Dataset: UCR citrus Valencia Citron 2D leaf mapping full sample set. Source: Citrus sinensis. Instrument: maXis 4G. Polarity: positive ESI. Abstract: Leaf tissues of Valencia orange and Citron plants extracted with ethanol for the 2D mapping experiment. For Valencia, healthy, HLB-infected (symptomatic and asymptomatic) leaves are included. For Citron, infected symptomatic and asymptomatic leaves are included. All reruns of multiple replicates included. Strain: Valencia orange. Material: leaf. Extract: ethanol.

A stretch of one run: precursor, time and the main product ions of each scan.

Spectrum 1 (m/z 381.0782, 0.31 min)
++++ [above 60% of base peak]: m/z 381.078
++ [5-25%]: m/z 116.070, 379.172
+ [below 5%]: m/z 117.070, 130.021, 144.094, 176.073, 203.051, 214.994, 379.136

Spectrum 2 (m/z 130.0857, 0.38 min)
++++ [above 60% of base peak]: m/z 130.083
+++ [25-60%]: m/z 84.077
++ [5-25%]: m/z 83.014, 83.049, 83.079, 84.042, 111.004, 111.050, 111.080, 112.091

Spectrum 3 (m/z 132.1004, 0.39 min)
++++ [above 60% of base peak]: m/z 86.095, 132.099
++ [5-25%]: m/z 87.098, 88.031, 115.014, 116.031, 116.946

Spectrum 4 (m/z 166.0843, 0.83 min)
++++ [above 60% of base peak]: m/z 120.079
+++ [25-60%]: m/z 166.085
++ [5-25%]: m/z 84.951, 103.050, 116.935, 121.081, 125.985, 143.010, 150.088, 161.044

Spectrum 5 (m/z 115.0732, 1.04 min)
++++ [above 60% of base peak]: m/z 115.074
+++ [25-60%]: m/z 97.064
+ [below 5%]: m/z 74.928, 79.050, 90.946

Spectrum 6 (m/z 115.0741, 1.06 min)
++++ [above 60% of base peak]: m/z 97.063, 115.073
++ [5-25%]: m/z 90.949
+ [below 5%]: m/z 75.043, 98.067

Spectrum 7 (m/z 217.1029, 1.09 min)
++++ [above 60% of base peak]: m/z 217.103
++ [5-25%]: m/z 105.032, 124.989, 154.090, 157.091, 169.987, 171.082, 177.988, 179.127, 215.128

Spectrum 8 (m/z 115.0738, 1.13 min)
++++ [above 60% of base peak]: m/z 115.074
+++ [25-60%]: m/z 97.063
+ [below 5%]: m/z 98.069, 109.956

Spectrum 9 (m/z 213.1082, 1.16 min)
++++ [above 60% of base peak]: m/z 213.109
+++ [25-60%]: m/z 195.122
++ [5-25%]: m/z 89.054, 100.071, 165.100, 177.128

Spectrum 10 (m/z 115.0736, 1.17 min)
++++ [above 60% of base peak]: m/z 115.074
+++ [25-60%]: m/z 97.063
+ [below 5%]: m/z 98.064

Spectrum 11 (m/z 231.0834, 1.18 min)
++++ [above 60% of base peak]: m/z 231.082
++ [5-25%]: m/z 79.056, 86.006, 87.094, 96.032, 117.056, 129.008, 132.042, 188.118, 207.058

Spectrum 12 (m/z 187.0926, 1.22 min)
++++ [above 60% of base peak]: m/z 187.092
++ [5-25%]: m/z 102.966, 126.088, 129.086, 163.031, 170.038, 170.984, 174.135, 181.954

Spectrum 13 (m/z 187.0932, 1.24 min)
++++ [above 60% of base peak]: m/z 187.094
++ [5-25%]: m/z 85.063, 127.077, 137.031, 141.055, 145.066, 145.939, 147.068, 170.063, 174.035

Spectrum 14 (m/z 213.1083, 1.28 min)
++++ [above 60% of base peak]: m/z 213.109
++ [5-25%]: m/z 151.055
+ [below 5%]: m/z 131.067, 147.115, 149.055, 188.060, 189.040

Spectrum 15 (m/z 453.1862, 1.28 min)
++++ [above 60% of base peak]: m/z 453.187
+++ [25-60%]: m/z 160.075
++ [5-25%]: m/z 202.090, 205.133
+ [below 5%]: m/z 105.016, 105.034, 184.070, 349.146, 410.200, 436.057

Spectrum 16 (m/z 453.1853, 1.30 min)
++++ [above 60% of base peak]: m/z 453.188
+++ [25-60%]: m/z 160.074
++ [5-25%]: m/z 127.046, 131.089, 161.080, 197.144, 236.155, 354.061, 368.984, 446.165

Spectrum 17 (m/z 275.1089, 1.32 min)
++++ [above 60% of base peak]: m/z 275.108
++ [5-25%]: m/z 86.095, 102.090, 129.100, 144.098, 172.101, 186.107, 190.108, 198.073, 219.160

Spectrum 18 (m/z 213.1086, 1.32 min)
++++ [above 60% of base peak]: m/z 213.109
++ [5-25%]: m/z 171.069, 195.130
+ [below 5%]: m/z 113.029, 149.059, 161.057, 167.044

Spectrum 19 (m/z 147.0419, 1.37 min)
++++ [above 60% of base peak]: m/z 147.044
+++ [25-60%]: m/z 119.045
++ [5-25%]: m/z 85.062, 91.053, 115.060, 119.027, 120.044, 129.087, 130.025
+ [below 5%]: m/z 90.934

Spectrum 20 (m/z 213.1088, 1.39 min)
++++ [above 60% of base peak]: m/z 213.108
+ [below 5%]: m/z 107.064, 113.095, 125.979, 153.087, 166.085, 182.046, 184.026, 195.099, 198.064

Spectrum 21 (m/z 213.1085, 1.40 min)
++++ [above 60% of base peak]: m/z 213.109
+ [below 5%]: m/z 122.039, 133.088, 141.063, 151.111, 155.106, 188.081, 195.067, 195.105, 209.090

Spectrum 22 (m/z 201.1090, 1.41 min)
++++ [above 60% of base peak]: m/z 201.111
++ [5-25%]: m/z 95.086, 98.054, 110.971, 147.117, 162.059, 173.009, 177.022, 177.989, 182.118

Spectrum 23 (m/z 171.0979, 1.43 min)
++++ [above 60% of base peak]: m/z 171.099
++ [5-25%]: m/z 93.064, 95.043, 95.083, 123.116, 125.095, 133.052, 151.052, 152.077

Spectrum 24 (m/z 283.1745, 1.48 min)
++++ [above 60% of base peak]: m/z 89.058, 133.084, 177.113, 283.171
+++ [25-60%]: m/z 171.100
++ [5-25%]: m/z 85.062, 90.066, 151.098, 157.075, 171.055

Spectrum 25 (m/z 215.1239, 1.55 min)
++++ [above 60% of base peak]: m/z 215.123
+ [below 5%]: m/z 105.033, 176.940, 177.094, 178.080, 191.026, 197.021, 197.143, 205.013, 213.107

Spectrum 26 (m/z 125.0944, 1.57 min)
++++ [above 60% of base peak]: m/z 125.095
+++ [25-60%]: m/z 107.085
++ [5-25%]: m/z 81.069, 95.080, 96.077, 120.043
+ [below 5%]: m/z 97.025, 109.063

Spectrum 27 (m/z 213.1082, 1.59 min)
++++ [above 60% of base peak]: m/z 213.109
+ [below 5%]: m/z 102.948, 133.061, 157.066, 166.134, 200.040, 203.019

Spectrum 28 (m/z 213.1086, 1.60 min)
++++ [above 60% of base peak]: m/z 213.109
+ [below 5%]: m/z 84.041, 125.051, 133.084, 147.114, 195.127, 203.054

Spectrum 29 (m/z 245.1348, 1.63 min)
++++ [above 60% of base peak]: m/z 245.135
++ [5-25%]: m/z 86.094
+ [below 5%]: m/z 167.103, 191.000, 196.090, 226.078, 228.889, 233.070

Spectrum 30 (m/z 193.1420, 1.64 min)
++++ [above 60% of base peak]: m/z 117.088
+++ [25-60%]: m/z 134.060, 177.052
++ [5-25%]: m/z 77.059, 81.065, 84.953, 87.029, 99.078, 101.058, 145.038

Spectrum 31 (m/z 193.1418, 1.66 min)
++++ [above 60% of base peak]: m/z 117.088
+++ [25-60%]: m/z 177.053
++ [5-25%]: m/z 99.002, 99.077, 104.029, 107.090, 135.100, 151.075, 175.027, 193.138

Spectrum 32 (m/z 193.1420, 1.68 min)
++++ [above 60% of base peak]: m/z 117.089
+++ [25-60%]: m/z 193.142
++ [5-25%]: m/z 91.054, 99.076, 101.058, 129.013, 135.046, 153.056, 153.129, 166.111

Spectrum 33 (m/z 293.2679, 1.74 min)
++++ [above 60% of base peak]: m/z 111.115
+++ [25-60%]: m/z 129.125
++ [5-25%]: m/z 91.053, 147.135
+ [below 5%]: m/z 129.098, 250.108

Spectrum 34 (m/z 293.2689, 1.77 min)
++++ [above 60% of base peak]: m/z 111.115
+++ [25-60%]: m/z 129.125
++ [5-25%]: m/z 112.120, 130.128, 147.137

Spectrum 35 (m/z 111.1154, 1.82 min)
++++ [above 60% of base peak]: m/z 111.114
++ [5-25%]: m/z 82.064, 83.079
+ [below 5%]: m/z 82.892

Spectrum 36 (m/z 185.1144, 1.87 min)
++++ [above 60% of base peak]: m/z 185.112
++ [5-25%]: m/z 79.054, 110.064, 126.001, 131.087, 143.038, 150.096, 164.089, 165.104, 173.097

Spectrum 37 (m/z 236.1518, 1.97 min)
++++ [above 60% of base peak]: m/z 164.095, 173.100
+++ [25-60%]: m/z 145.069
++ [5-25%]: m/z 117.089, 155.089, 163.089, 164.068, 171.071, 183.066, 219.095

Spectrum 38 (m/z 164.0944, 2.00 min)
++++ [above 60% of base peak]: m/z 164.096
++ [5-25%]: m/z 87.076, 107.072, 110.103, 127.002, 128.107, 131.051, 136.065, 146.078, 147.042

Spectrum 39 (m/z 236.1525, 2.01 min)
++++ [above 60% of base peak]: m/z 173.100
+++ [25-60%]: m/z 164.094, 172.091
++ [5-25%]: m/z 117.042, 136.064, 163.085, 165.098, 182.103, 183.070, 201.078

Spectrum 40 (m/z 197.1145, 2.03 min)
++++ [above 60% of base peak]: m/z 197.112
+++ [25-60%]: m/z 181.118
++ [5-25%]: m/z 105.065, 107.084, 109.097, 117.092, 120.091, 123.079, 135.115, 186.084

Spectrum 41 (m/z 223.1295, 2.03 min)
++++ [above 60% of base peak]: m/z 223.130
++ [5-25%]: m/z 85.060, 111.080, 117.091, 120.078, 127.033, 129.089, 155.027, 161.022, 179.019

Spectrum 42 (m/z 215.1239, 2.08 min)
++++ [above 60% of base peak]: m/z 215.124
++ [5-25%]: m/z 83.046, 109.097, 131.002, 147.113
+ [below 5%]: m/z 179.105

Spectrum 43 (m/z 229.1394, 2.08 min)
++++ [above 60% of base peak]: m/z 229.141
++ [5-25%]: m/z 113.061, 115.051, 131.947, 151.011, 163.942, 169.035, 173.166, 193.114, 219.089

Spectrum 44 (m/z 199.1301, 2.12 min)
++++ [above 60% of base peak]: m/z 199.127
+++ [25-60%]: m/z 107.082
++ [5-25%]: m/z 86.969, 94.069, 95.084, 121.102, 123.086, 134.069, 139.118, 165.043

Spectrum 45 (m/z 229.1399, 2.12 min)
++++ [above 60% of base peak]: m/z 229.140
++ [5-25%]: m/z 85.061, 109.062, 156.079, 168.078, 177.010, 177.068, 195.144, 210.987
+ [below 5%]: m/z 111.113

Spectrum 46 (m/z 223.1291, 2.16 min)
++++ [above 60% of base peak]: m/z 223.132
+++ [25-60%]: m/z 117.088
++ [5-25%]: m/z 91.052, 135.093, 137.093, 138.030, 161.062, 163.099, 168.927, 207.168

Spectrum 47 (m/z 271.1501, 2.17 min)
++++ [above 60% of base peak]: m/z 271.151
+ [below 5%]: m/z 119.080, 163.029, 167.111, 175.108, 213.114, 219.090, 232.120, 248.084, 269.136

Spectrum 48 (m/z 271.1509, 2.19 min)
++++ [above 60% of base peak]: m/z 271.151
+ [below 5%]: m/z 84.950, 105.033, 137.088, 165.099, 212.856, 213.090, 213.114, 247.087, 263.098

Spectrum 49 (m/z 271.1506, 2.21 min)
++++ [above 60% of base peak]: m/z 271.152
+ [below 5%]: m/z 105.966, 128.113, 134.054, 185.084, 199.102, 229.079, 247.084, 255.106, 269.137

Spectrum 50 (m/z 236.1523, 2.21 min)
++++ [above 60% of base peak]: m/z 173.101
+++ [25-60%]: m/z 201.077
++ [5-25%]: m/z 112.983, 130.997, 145.069, 173.144, 174.090, 176.109, 219.087, 236.151

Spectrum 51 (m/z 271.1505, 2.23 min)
++++ [above 60% of base peak]: m/z 271.151
+ [below 5%]: m/z 85.062, 119.054, 127.005, 160.072, 165.165, 177.145, 247.052, 247.085, 249.083

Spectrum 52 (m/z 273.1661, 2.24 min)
++++ [above 60% of base peak]: m/z 273.167
++ [5-25%]: m/z 271.150
+ [below 5%]: m/z 213.093, 247.083, 271.195

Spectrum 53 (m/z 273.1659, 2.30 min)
++++ [above 60% of base peak]: m/z 273.166
++ [5-25%]: m/z 271.150

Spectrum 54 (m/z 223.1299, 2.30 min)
++++ [above 60% of base peak]: m/z 223.127
++ [5-25%]: m/z 96.080, 117.087, 131.105, 145.099, 153.066, 154.074, 204.181, 205.086, 207.163

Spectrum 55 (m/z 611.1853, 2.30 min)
++++ [above 60% of base peak]: m/z 303.048
+++ [25-60%]: m/z 303.086
++ [5-25%]: m/z 85.027, 147.060, 177.055, 195.027, 301.071, 304.050, 304.082, 465.102

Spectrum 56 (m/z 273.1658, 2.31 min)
++++ [above 60% of base peak]: m/z 273.166
++ [5-25%]: m/z 271.150

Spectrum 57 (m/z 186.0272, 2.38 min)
++++ [above 60% of base peak]: m/z 158.024
+++ [25-60%]: m/z 85.067, 111.042, 123.116, 139.111, 167.029, 167.103, 168.987, 172.932, 186.027

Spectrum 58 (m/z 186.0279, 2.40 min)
++++ [above 60% of base peak]: m/z 141.089, 158.025, 167.027, 167.104
+++ [25-60%]: m/z 75.026, 97.094, 127.112, 139.109, 167.054, 177.022

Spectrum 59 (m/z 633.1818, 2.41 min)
++++ [above 60% of base peak]: m/z 633.185
++ [5-25%]: m/z 137.060, 147.069, 168.033, 177.050, 207.064, 303.087, 331.096, 451.154, 557.155

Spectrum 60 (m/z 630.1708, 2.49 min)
++++ [above 60% of base peak]: m/z 303.085
+++ [25-60%]: m/z 177.055
++ [5-25%]: m/z 129.055, 153.017, 304.088, 317.058, 325.065, 377.051, 465.145, 476.116
